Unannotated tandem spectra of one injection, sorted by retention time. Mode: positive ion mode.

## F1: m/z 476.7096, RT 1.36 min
top (50-100%) at m/z 157.135.
high (15-50%) at m/z 86.096 129.102 185.127 216.121 226.119 227.071 230.137 281.125 300.170 345.134 389.175 426.224 459.218.
mid (4-15%) at m/z 84.079 172.117 215.144 251.138 263.173 297.143 396.216 425.207.

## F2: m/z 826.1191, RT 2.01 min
top (50-100%) at m/z 622.028.
high (15-50%) at m/z 188.071 205.098.
mid (4-15%) at m/z 623.031.

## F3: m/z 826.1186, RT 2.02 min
top (50-100%) at m/z 622.029.
high (15-50%) at m/z 188.070 623.034.
mid (4-15%) at m/z 189.077 205.097.

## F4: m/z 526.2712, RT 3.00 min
top (50-100%) at m/z 229.155.
high (15-50%) at m/z 155.082 216.121 217.133 245.127 341.150 343.163 361.174 371.160 399.206.
mid (4-15%) at m/z 180.102 183.151 230.160 286.175 287.104 313.155 342.150 353.146 372.168 379.186 389.168 400.204.

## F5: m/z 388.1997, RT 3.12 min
top (50-100%) at m/z 171.149 297.139 361.661 368.670.
high (15-50%) at m/z 120.083 149.108 177.101 320.139 345.666 346.679 347.172 359.664 360.678 362.163 369.172 369.672 375.675 384.665.

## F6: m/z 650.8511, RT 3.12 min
top (50-100%) at m/z 230.114.
high (15-50%) at m/z 201.124 300.192 337.225 365.217 594.319.
mid (4-15%) at m/z 86.096 120.081 136.075 155.082 173.129 202.128 213.087 231.118 245.131 252.139 301.195 338.228 366.223 399.209 595.329 609.342.

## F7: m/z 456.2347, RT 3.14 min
top (50-100%) at m/z 136.076.
high (15-50%) at m/z 235.142.
mid (4-15%) at m/z 113.075 119.049 137.077 217.131 227.106 229.154 236.146 247.150 325.165 404.228 405.211 440.191 454.231.

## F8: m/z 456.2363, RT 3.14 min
top (50-100%) at m/z 136.076.
high (15-50%) at m/z 235.145.
mid (4-15%) at m/z 116.072 137.081 199.110 217.129 219.155 229.154 229.181 236.150 261.140 292.129 325.671 369.123 381.182 383.221 393.190 430.529 439.200 453.245.

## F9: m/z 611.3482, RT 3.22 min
top (50-100%) at m/z 245.113.
high (15-50%) at m/z 86.096 197.127 246.115 296.198 583.327.
mid (4-15%) at m/z 84.042 101.070 148.061 169.132 242.151 342.181 355.159 356.152 395.267 427.269 442.255 455.263 492.310 584.326.

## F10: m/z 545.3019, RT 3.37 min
top (50-100%) at m/z 201.125 229.155 300.191 383.227.
high (15-50%) at m/z 116.069 155.083 173.127 217.132 230.162 245.129 257.131 261.123 286.174 333.070 342.193 390.169 402.241 428.681 453.200 454.192 508.172 530.293.

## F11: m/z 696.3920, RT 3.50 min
top (50-100%) at m/z 200.140 245.112 583.321.
high (15-50%) at m/z 228.136 246.115 342.180 455.267 620.332.
mid (4-15%) at m/z 86.097 173.130 181.097 201.145 217.142 360.192 395.254 427.276 433.239 442.268 467.776 472.288 584.329 627.997.

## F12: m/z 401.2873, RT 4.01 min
top (50-100%) at m/z 401.287.
mid (4-15%) at m/z 109.065 115.959 125.994 130.026 138.092 157.995 167.999 179.973 195.076 210.029 243.126 277.805 292.931 293.970 302.985 314.993 320.943 345.137 356.283 395.072 398.338.

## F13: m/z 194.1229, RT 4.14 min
top (50-100%) at m/z 107.049 135.044.
high (15-50%) at m/z 124.108 136.048.
mid (4-15%) at m/z 81.049 94.062 108.059 108.085 123.963 136.876 136.931 139.004 172.998.

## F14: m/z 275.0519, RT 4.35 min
top (50-100%) at m/z 88.074 151.112 172.087 256.254.
high (15-50%) at m/z 102.090 106.989 116.908 136.010 136.919 156.983 158.929 170.954 176.935 183.029 216.950 223.906 226.072 228.960 248.066 253.932 257.261.

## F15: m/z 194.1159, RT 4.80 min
top (50-100%) at m/z 107.049 135.044.
mid (4-15%) at m/z 78.983 82.980 84.961 107.976 120.083 136.921 136.939 150.024 162.963 163.003 183.007 188.004.

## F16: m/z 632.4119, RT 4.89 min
top (50-100%) at m/z 355.263.
high (15-50%) at m/z 356.267 373.274 465.251.
mid (4-15%) at m/z 374.278 431.276 447.243 466.257 483.269.

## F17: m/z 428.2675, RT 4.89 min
top (50-100%) at m/z 355.263.
high (15-50%) at m/z 356.267.
mid (4-15%) at m/z 159.118 199.150 213.164 245.154 337.251 373.274 411.221.

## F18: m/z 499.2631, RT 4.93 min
top (50-100%) at m/z 453.260.
high (15-50%) at m/z 454.263.
mid (4-15%) at m/z 355.264 356.264 427.186 429.734 435.245 455.258 471.280.

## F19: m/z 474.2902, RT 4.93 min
top (50-100%) at m/z 355.264 431.278 447.240 465.254.
high (15-50%) at m/z 356.269 432.276 466.254.
mid (4-15%) at m/z 81.036 254.208 418.241 419.241 429.231 448.243 449.289 452.295 469.245.

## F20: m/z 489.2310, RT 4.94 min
top (50-100%) at m/z 431.275 447.246 465.252.
high (15-50%) at m/z 80.948 337.256 429.237 432.276 433.249 453.262 456.244 483.266.
mid (4-15%) at m/z 82.943 86.095 163.142 335.094 343.027 395.104 395.206 430.222 440.244 449.240 466.251.

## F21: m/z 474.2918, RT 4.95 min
top (50-100%) at m/z 355.262 431.275 447.244.
high (15-50%) at m/z 356.266 432.280 465.253 466.249.
mid (4-15%) at m/z 147.116 161.121 171.117 228.145 238.169 245.150 279.144 396.292 418.242 429.235 433.280 435.247 437.775 448.238 472.310.

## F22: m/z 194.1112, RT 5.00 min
top (50-100%) at m/z 135.044.
high (15-50%) at m/z 107.049.
mid (4-15%) at m/z 84.939 93.961 98.059 105.071 108.083 120.083 135.079 136.049 152.993 155.977 160.995 192.026.

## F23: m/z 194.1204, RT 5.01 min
top (50-100%) at m/z 107.049 135.044.
mid (4-15%) at m/z 84.959 93.068 106.038 108.051 111.927 115.963 118.915 136.056 136.954 159.116 172.959 182.909.

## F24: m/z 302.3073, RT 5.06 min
top (50-100%) at m/z 302.308.
high (15-50%) at m/z 284.290.
mid (4-15%) at m/z 85.098 88.078 93.069 136.919 143.004 151.002 151.017 169.156 176.940 189.120 201.984 213.926 214.876 226.077 240.267 253.198 254.128 259.286 285.286 300.295.

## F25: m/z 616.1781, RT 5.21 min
top (50-100%) at m/z 558.159 616.179.
high (15-50%) at m/z 99.993 158.967 220.934 268.885 274.928 280.931 328.886 333.955 388.884 393.973 434.805 455.991 475.987 494.941 512.907 540.009 557.159 558.017 560.562 614.363.

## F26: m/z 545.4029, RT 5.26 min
top (50-100%) at m/z 545.402.
mid (4-15%) at m/z 82.947 96.080 200.954 244.023 246.924 326.885 329.013 351.902 360.854 364.880 367.911 373.960 374.882 396.047 396.972 412.249 420.801 431.998 438.660 449.535 500.991.

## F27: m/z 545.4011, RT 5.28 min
top (50-100%) at m/z 545.398.
mid (4-15%) at m/z 80.947 97.065 140.068 218.919 220.898 290.904 311.220 315.151 344.969 361.931 378.881 379.861 396.847 407.033 408.000 428.868 432.864 438.872 440.326 455.756 477.835.

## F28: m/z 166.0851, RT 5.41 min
top (50-100%) at m/z 84.959 120.083.
high (15-50%) at m/z 103.053.
mid (4-15%) at m/z 78.984 85.027 93.069 95.060 118.067 123.099 124.084 125.989 131.001 138.988 152.071 164.091.

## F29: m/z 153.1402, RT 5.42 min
top (50-100%) at m/z 153.140.
mid (4-15%) at m/z 79.056 95.063 97.074 98.085 100.026 105.041 113.964 127.086 135.090 136.929 138.113.

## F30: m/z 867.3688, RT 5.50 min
top (50-100%) at m/z 453.171.
high (15-50%) at m/z 90.975 136.085 364.856 454.173 455.166 695.413.
mid (4-15%) at m/z 196.098 200.959 224.103 296.138 354.029 398.245 456.169 510.760 560.275 594.894 598.821 637.010 764.033 780.945 818.733.

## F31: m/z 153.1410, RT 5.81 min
top (50-100%) at m/z 99.092 105.025 107.049 125.109 135.031 137.091.
high (15-50%) at m/z 96.082.

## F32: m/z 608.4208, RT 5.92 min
top (50-100%) at m/z 357.278.
high (15-50%) at m/z 358.283 431.246 449.259.
mid (4-15%) at m/z 359.285 394.262 450.263 467.269.

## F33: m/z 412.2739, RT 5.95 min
top (50-100%) at m/z 357.277.
high (15-50%) at m/z 358.280 395.225.
mid (4-15%) at m/z 109.098 119.088 133.103 135.118 147.118 161.134 175.146 181.125 195.135 201.166 215.179 219.174 221.153 247.167 261.187 275.197 359.285.

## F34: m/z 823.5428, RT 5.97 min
top (50-100%) at m/z 823.542.
high (15-50%) at m/z 437.258.
mid (4-15%) at m/z 196.142 353.245 397.197 419.235 431.253 434.237 437.202 437.921 447.235 449.251 467.263 468.251 468.282 518.992 626.405 627.410 627.901 628.399 808.899 815.526.

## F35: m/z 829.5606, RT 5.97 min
top (50-100%) at m/z 437.262.
high (15-50%) at m/z 438.267 829.555.
mid (4-15%) at m/z 415.283 437.200 439.274 827.548.

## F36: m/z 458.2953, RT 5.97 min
top (50-100%) at m/z 415.283.
high (15-50%) at m/z 416.283.
mid (4-15%) at m/z 357.276 433.292 449.253.

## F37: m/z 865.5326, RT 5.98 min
top (50-100%) at m/z 473.238 474.245.
high (15-50%) at m/z 80.949 438.267 475.242.
mid (4-15%) at m/z 138.132 158.965 179.031 201.116 345.135 378.723 434.289 437.263 459.707 468.282 477.229 482.173 709.134 714.819 729.153 787.311 827.536.

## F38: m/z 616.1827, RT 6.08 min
top (50-100%) at m/z 413.976 616.177.
high (15-50%) at m/z 132.990 190.929 201.986 264.927 312.881 351.974 468.296 476.004 498.151 539.982 557.156 557.202 558.024.
mid (4-15%) at m/z 140.069 226.921 311.952 316.942 339.202 343.152 513.131.

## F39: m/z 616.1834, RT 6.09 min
top (50-100%) at m/z 540.008 557.164 558.016 616.175.
high (15-50%) at m/z 164.959 186.965 194.937 208.972 280.909 292.968 298.884 331.948 350.932 391.974 393.978 395.962 455.985 558.159 559.177 579.033 582.258 614.190.

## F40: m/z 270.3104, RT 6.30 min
top (50-100%) at m/z 103.052 155.078 183.069 184.205 186.232 189.112 213.134 217.061 228.112 254.250 256.140 259.112.
high (15-50%) at m/z 95.083 231.071.

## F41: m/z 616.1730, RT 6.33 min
top (50-100%) at m/z 557.162 616.176.
high (15-50%) at m/z 226.951 269.937 477.988 491.833 558.173 614.176.
mid (4-15%) at m/z 109.099 128.956 186.890 247.093 278.883 316.872 364.872 382.970 403.997 456.017 543.160 568.169 600.499 611.591.

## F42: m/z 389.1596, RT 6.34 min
top (50-100%) at m/z 229.034 247.045.
high (15-50%) at m/z 91.053 211.024 248.048 249.042 287.054 288.066 305.060 323.074.
mid (4-15%) at m/z 99.986 105.077 131.083 184.888 215.977 229.192 230.037 270.053 289.026 351.270 368.369 387.361.

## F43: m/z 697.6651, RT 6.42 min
top (50-100%) at m/z 360.325.
mid (4-15%) at m/z 90.977 128.953 133.970 200.951 216.943 226.952 271.000 288.917 337.942 352.791 352.885 361.226 361.326 383.908 396.876 450.258 453.241 461.199 470.880 614.941 695.391.

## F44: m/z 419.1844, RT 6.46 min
top (50-100%) at m/z 419.182.
mid (4-15%) at m/z 80.948 90.978 95.087 128.958 129.058 146.983 154.968 158.967 197.039 211.095 221.058 224.877 270.152 281.001 286.120 308.236 315.070 316.098 321.142.

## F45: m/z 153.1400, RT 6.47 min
top (50-100%) at m/z 153.137.
mid (4-15%) at m/z 82.064 96.081 109.076 111.092 124.087 125.108 126.054 138.118.

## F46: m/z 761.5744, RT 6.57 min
top (50-100%) at m/z 761.577.
high (15-50%) at m/z 200.946 226.953.
mid (4-15%) at m/z 80.948 106.951 123.078 148.001 184.075 195.003 216.933 218.924 228.868 293.137 352.022 437.189 444.036 446.905 490.154 544.998 556.894 612.594 720.974.

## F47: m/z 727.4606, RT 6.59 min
top (50-100%) at m/z 727.466.
high (15-50%) at m/z 320.866.
mid (4-15%) at m/z 109.062 174.952 190.081 200.960 252.878 266.889 300.806 331.084 332.920 357.155 357.226 358.838 397.230 503.069 506.116 572.868 615.844 647.749 659.013 696.861.

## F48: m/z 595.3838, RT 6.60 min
top (50-100%) at m/z 595.378.
high (15-50%) at m/z 200.946 252.880.
mid (4-15%) at m/z 90.978 120.988 174.947 202.903 212.926 216.926 221.983 226.946 268.226 282.117 320.870 322.310 335.999 347.782 389.849 509.266 529.213 593.375 593.579.

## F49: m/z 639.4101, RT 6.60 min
top (50-100%) at m/z 639.409.
mid (4-15%) at m/z 90.975 91.053 133.085 134.020 195.098 200.945 202.893 221.119 230.146 242.938 309.998 311.296 331.187 375.195 405.271 437.269 453.421.
low (0-4%) at m/z 140.067 237.106 301.179 637.419.

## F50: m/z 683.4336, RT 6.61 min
top (50-100%) at m/z 683.432.
mid (4-15%) at m/z 139.109 200.955 216.920 226.950 267.014 431.963 452.879 487.291 501.154 503.318 657.188.
low (0-4%) at m/z 236.094 281.057 331.187 377.245 417.252 458.224 618.171 627.171 653.416 681.371.

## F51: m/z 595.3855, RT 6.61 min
top (50-100%) at m/z 595.380.
high (15-50%) at m/z 184.890 320.862.
mid (4-15%) at m/z 90.976 158.963 189.051 208.919 216.923 221.107 225.049 293.108 311.290 312.335 358.240 451.290 456.828 460.772 463.082 555.321 566.544 592.566 593.335.

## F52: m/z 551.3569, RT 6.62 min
top (50-100%) at m/z 551.357.
high (15-50%) at m/z 148.030 345.246.
mid (4-15%) at m/z 121.103 155.880 158.969 184.889 207.060 229.041 252.870 267.107 270.166 271.049 287.995 348.947 378.313 424.341 437.226 438.277 444.125 548.499 549.339.

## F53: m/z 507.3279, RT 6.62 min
top (50-100%) at m/z 507.328.
mid (4-15%) at m/z 116.069 128.955 135.119 138.921 140.069 156.073 185.991 191.073 221.074 226.884 243.121 244.141 249.151 292.870 319.226 325.786 373.208 383.867 401.199 437.185 459.252.

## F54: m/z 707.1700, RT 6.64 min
top (50-100%) at m/z 707.168.
high (15-50%) at m/z 174.953 200.950.
mid (4-15%) at m/z 120.991 185.892 227.956 230.966 232.900 252.882 294.870 300.894 367.193 377.245 378.922 392.968 405.227 460.777 569.970 601.133 631.420 639.433 667.131.

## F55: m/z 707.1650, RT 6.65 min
top (50-100%) at m/z 707.172.
high (15-50%) at m/z 226.942.
mid (4-15%) at m/z 140.967 151.078 165.014 188.113 200.953 232.913 242.935 336.923 357.065 360.301 364.929 414.772 439.155 464.805 481.323 529.086 578.094 596.816 689.374 705.322.

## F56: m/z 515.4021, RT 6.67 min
top (50-100%) at m/z 83.061.
high (15-50%) at m/z 90.978 256.261 513.506.
mid (4-15%) at m/z 84.064 149.020 184.885 212.234 226.952 228.949 283.266 295.226 311.304 316.152 343.228 352.825 361.030 513.373 513.420.

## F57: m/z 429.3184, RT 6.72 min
top (50-100%) at m/z 429.318.
high (15-50%) at m/z 90.976 158.962 226.951.
mid (4-15%) at m/z 147.042 169.034 246.998 311.302 373.228.
low (0-4%) at m/z 108.989 159.961 175.035 225.111 247.170 375.220 404.203 427.237.

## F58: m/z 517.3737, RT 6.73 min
top (50-100%) at m/z 517.372.
high (15-50%) at m/z 83.062 128.953.
mid (4-15%) at m/z 84.061 88.073 176.067 184.086 226.965 257.265 260.949 269.245 272.207 276.115 284.275 285.262 332.857 459.008 513.408 514.422 515.271 515.340 515.408.

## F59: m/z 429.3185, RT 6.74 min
top (50-100%) at m/z 90.977 158.963 429.321.
high (15-50%) at m/z 226.953.
mid (4-15%) at m/z 83.062 119.083 184.122 185.888 206.896 223.103 226.896 253.870 282.134 311.986 333.078 357.175 411.244 426.360 427.296.

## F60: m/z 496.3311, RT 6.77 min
top (50-100%) at m/z 158.963 226.951 496.330.
high (15-50%) at m/z 90.976 493.239 493.322.
mid (4-15%) at m/z 83.062 106.078 132.987 167.041 167.067 182.899 184.884 185.014 227.956 241.270 259.291 323.203 359.215 426.295 453.252 494.270.

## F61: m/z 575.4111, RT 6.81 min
top (50-100%) at m/z 575.417.
mid (4-15%) at m/z 78.975 83.057 96.923 199.020 200.953 207.065 212.103 242.940 327.219 337.121 346.793 367.253 420.878 427.306 437.187 437.263 438.202 463.167 512.401 517.395 573.506.

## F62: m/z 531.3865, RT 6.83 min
top (50-100%) at m/z 531.386.
high (15-50%) at m/z 283.266.
mid (4-15%) at m/z 90.977 123.075 158.962 195.011 200.954 226.952 227.092 254.244 267.034 284.277 329.046 336.924 354.773 375.246 466.264 496.326 529.325 529.392.
low (0-4%) at m/z 252.877 522.322.

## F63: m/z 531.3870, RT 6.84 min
top (50-100%) at m/z 531.381.
high (15-50%) at m/z 90.976.
mid (4-15%) at m/z 83.061 128.953 158.963 160.970 184.890 200.951 255.227 265.105 277.146 283.258 284.266 321.206 323.116 346.789 371.235 385.001 428.227 526.741 528.459 529.333.

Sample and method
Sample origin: Clostridium cadaveris
Instrument: maXis
Sample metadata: time: 72 h anaerobic incubation; extract: methanol; method: polar C18 reverse phase, positive ESI, maXis Q-ToF; medium: reinforced clostridial medium with bile salts; strain: Clostridium cadaveris CC44_001G; material: bacterial culture
Study: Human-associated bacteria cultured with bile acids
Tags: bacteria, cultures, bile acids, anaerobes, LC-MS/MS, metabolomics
